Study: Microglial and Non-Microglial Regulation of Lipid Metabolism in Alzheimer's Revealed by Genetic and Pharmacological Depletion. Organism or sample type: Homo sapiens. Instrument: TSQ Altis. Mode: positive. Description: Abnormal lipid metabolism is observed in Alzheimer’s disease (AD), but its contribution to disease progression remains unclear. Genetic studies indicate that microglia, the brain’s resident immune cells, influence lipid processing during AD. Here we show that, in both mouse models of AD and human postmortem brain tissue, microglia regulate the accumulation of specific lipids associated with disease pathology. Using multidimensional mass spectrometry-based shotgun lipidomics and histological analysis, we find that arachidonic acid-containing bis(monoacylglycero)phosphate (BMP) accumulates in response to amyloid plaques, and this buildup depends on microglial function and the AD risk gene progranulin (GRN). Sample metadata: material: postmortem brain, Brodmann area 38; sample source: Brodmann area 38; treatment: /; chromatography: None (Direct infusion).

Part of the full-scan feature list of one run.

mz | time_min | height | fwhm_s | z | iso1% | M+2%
853.1 | 0.10 | 4.6e5 | 5 | - | - | -
702.8 | 0.13 | 5.1e5 | 34 | - | - | -
811.7 | 0.17 | 7.9e5 | 9 | - | - | -
825.7 | 0.17 | 5.7e5 | 8 | - | - | -
826.6 | 0.17 | 5.5e5 | 5 | - | - | -
633.0 | 0.17 | 4.9e5 | 8 | - | - | -
749.0 | 0.17 | 4.6e5 | 8 | - | - | -
732.7 | 0.18 | 5.9e5 | 8 | - | - | -
658.0 | 0.20 | 8.0e5 | 7 | 1 | 45 | -
575.0 | 0.20 | 5.5e5 | 7 | - | - | -
655.2 | 0.20 | 5.5e5 | 35 | - | - | -
727.4 | 0.20 | 5.1e5 | 12 | - | - | -
821.2 | 0.20 | 4.7e5 | 10 | - | - | -
866.3 | 0.20 | 4.6e5 | 28 | - | - | -
771.2 | 0.20 | 4.4e5 | 9 | - | - | -
849.7 | 0.22 | 7.3e5 | 29 | - | - | -
644.8 | 0.22 | 5.6e5 | 26 | - | - | -
849.0 | 0.22 | 4.7e5 | 7 | - | - | -
618.1 | 0.23 | 6.5e5 | 16 | - | - | -
685.1 | 0.23 | 6.1e5 | 10 | - | - | -
724.7 | 0.23 | 4.6e5 | 8 | - | - | -
585.4 | 0.25 | 6.0e5 | 8 | - | - | -
591.1 | 0.25 | 4.6e5 | 15 | - | - | -
577.5 | 0.27 | 4.9e5 | 5 | - | - | -
570.5 | 0.28 | 5.6e5 | 13 | - | - | -
745.2 | 0.30 | 4.9e5 | 15 | - | - | -
636.8 | 0.30 | 4.6e5 | 13 | - | - | -
751.2 | 0.32 | 4.7e5 | 18 | - | - | -
715.1 | 0.32 | 4.5e5 | 47 | - | - | -
658.6 | 0.33 | 9.8e5 | 8 | - | - | -
758.7 | 0.33 | 8.2e5 | 10 | - | - | -
746.9 | 0.33 | 5.4e5 | 14 | - | - | -
820.7 | 0.35 | 9.7e5 | 34 | - | - | -
583.2 | 0.35 | 6.3e5 | 22 | - | - | -
749.4 | 0.35 | 5.1e5 | 19 | - | - | -
698.7 | 0.35 | 4.8e5 | 7 | - | - | -
661.8 | 0.37 | 9.8e5 | 9 | 1 | 38 | -
663.6 | 0.37 | 5.5e5 | 28 | - | - | -
925.1 | 0.37 | 5.3e5 | 13 | - | - | -
731.2 | 0.37 | 4.9e5 | 27 | - | - | -
925.6 | 0.37 | 4.5e5 | 22 | - | - | -
834.5 | 0.38 | 4.7e5 | 9 | - | - | -
646.9 | 0.38 | 4.6e5 | 25 | - | - | -
753.1 | 0.40 | 7.5e5 | 15 | - | - | -
629.3 | 0.40 | 6.0e5 | 14 | - | - | -
604.1 | 0.40 | 5.6e5 | 6 | - | - | -
717.6 | 0.40 | 4.9e5 | 17 | - | - | -
638.2 | 0.40 | 4.9e5 | 16 | - | - | -
802.3 | 0.42 | 7.2e5 | 8 | - | - | -
722.3 | 0.42 | 5.8e5 | 281 | - | - | -
645.3 | 0.42 | 5.4e5 | 4 | - | - | -
673.6 | 0.42 | 5.2e5 | 7 | - | - | -
607.0 | 0.42 | 5.0e5 | 10 | - | - | -
808.3 | 0.43 | 5.9e5 | 20 | - | - | -
873.6 | 0.43 | 4.9e5 | 292 | - | - | -
691.3 | 0.45 | 4.9e5 | 10 | - | - | -
641.3 | 0.45 | 4.8e5 | 43 | - | - | -
598.7 | 0.45 | 4.8e5 | 36 | - | - | -
710.8 | 0.45 | 4.6e5 | 8 | - | - | -
605.4 | 0.47 | 1.1e6 | 8 | - | - | -
604.5 | 0.47 | 6.5e5 | 6 | - | - | -
633.6 | 0.47 | 6.0e5 | 16 | - | - | -
649.7 | 0.47 | 5.2e5 | 10 | - | - | -
721.2 | 0.47 | 4.6e5 | 24 | - | - | -
831.7 | 0.47 | 4.5e5 | 286 | - | - | -
835.3 | 0.47 | 4.4e5 | 15 | - | - | -
643.3 | 0.48 | 5.3e5 | 22 | - | - | -
746.4 | 0.48 | 5.3e5 | 24 | - | - | -
582.7 | 0.48 | 4.9e5 | 21 | - | - | -
958.4 | 0.48 | 4.7e5 | 33 | 1 | 63 | -
846.7 | 0.50 | 6.1e5 | 12 | - | - | -
724.4 | 0.50 | 6.1e5 | 16 | - | - | -
704.8 | 0.50 | 5.5e5 | 33 | - | - | -
635.6 | 0.50 | 5.3e5 | 12 | - | - | -
542.2 | 0.50 | 5.0e5 | 43 | - | - | -
622.3 | 0.52 | 4.8e5 | 17 | - | - | -
684.0 | 0.52 | 4.5e5 | 10 | - | - | -
629.5 | 0.53 | 6.0e5 | 16 | - | - | -
670.3 | 0.53 | 5.8e5 | 7 | - | - | -
615.8 | 0.53 | 5.6e5 | 12 | - | - | -
830.8 | 0.53 | 5.3e5 | 20 | - | - | -
692.1 | 0.53 | 5.2e5 | 8 | - | - | -
730.2 | 0.55 | 6.5e5 | 15 | - | - | -
674.0 | 0.55 | 6.1e5 | 21 | - | - | -
725.6 | 0.55 | 5.5e5 | 27 | - | - | -
635.2 | 0.55 | 5.0e5 | 20 | - | - | -
822.7 | 0.55 | 4.5e5 | 325 | - | - | -
574.1 | 0.57 | 7.1e5 | 9 | - | - | -
753.0 | 0.57 | 6.5e5 | 4 | - | - | -
913.7 | 0.57 | 5.4e5 | 33 | - | - | -
583.1 | 0.57 | 5.3e5 | 9 | - | - | -
597.2 | 0.57 | 5.2e5 | 55 | - | - | -
866.9 | 0.57 | 4.9e5 | 21 | 1 | 75 | -
587.6 | 0.57 | 4.7e5 | 19 | - | - | -
614.7 | 0.57 | 4.6e5 | 53 | - | - | -
897.1 | 0.57 | 4.6e5 | 11 | - | - | -
631.0 | 0.58 | 1.6e6 | 7 | 1 | 65 | -
707.4 | 0.60 | 5.2e5 | 34 | - | - | -
652.6 | 0.60 | 4.8e5 | 20 | - | - | -
617.1 | 0.62 | 5.7e5 | 22 | - | - | -
